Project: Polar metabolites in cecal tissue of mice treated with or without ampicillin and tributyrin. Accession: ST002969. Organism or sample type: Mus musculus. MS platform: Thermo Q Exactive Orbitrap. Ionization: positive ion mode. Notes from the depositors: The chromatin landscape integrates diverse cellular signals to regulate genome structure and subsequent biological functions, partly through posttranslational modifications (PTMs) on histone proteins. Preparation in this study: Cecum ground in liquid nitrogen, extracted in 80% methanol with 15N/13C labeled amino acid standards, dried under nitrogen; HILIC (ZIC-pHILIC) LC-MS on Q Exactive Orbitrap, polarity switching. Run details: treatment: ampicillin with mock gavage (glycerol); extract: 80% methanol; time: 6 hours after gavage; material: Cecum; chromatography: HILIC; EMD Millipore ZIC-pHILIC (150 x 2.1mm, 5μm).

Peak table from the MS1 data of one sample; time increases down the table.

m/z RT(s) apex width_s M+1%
445.111 554 9.0e4 19 22
235.165 555 5.4e5 13 -
58.064 555 3.5e5 10 -
102.055 555 1.2e5 13 -
166.107 557 4.3e5 19 -
118.128 557 2.1e5 10 -
158.154 557 1.3e5 94 -
242.100 559 2.1e5 23 -
221.121 561 4.7e5 21 -
538.250 561 6.7e4 11 24
132.065 563 2.5e5 31 -
202.107 565 8.9e4 13 -
87.093 565 8.8e4 8 -
290.269 565 5.0e4 11 -
514.313 565 4.8e4 21 -
138.116 567 5.1e5 15 -
133.099 567 3.6e5 13 -
370.233 567 2.7e5 19 -
186.112 567 2.2e5 19 -
125.071 567 1.5e5 105 -
158.117 567 1.3e5 100 -
180.145 567 1.1e5 10 -
55.054 567 6.0e4 6 -
727.350 567 2.1e5 11 36
498.288 567 1.3e5 19 27
450.234 567 7.2e4 17 22
858.445 567 6.8e4 11 45
647.393 567 6.4e4 11 42
520.273 567 5.7e4 13 31
59.060 569 5.6e5 107 -
191.111 569 2.1e5 82 -
238.111 569 1.8e5 13 -
91.107 569 9.9e4 15 -
175.107 569 8.3e4 15 -
171.185 569 7.4e4 19 -
98.060 569 6.8e4 69 -
194.129 569 6.6e4 17 -
198.112 569 5.0e4 11 -
462.267 569 1.3e5 19 27
480.278 569 1.3e5 17 28
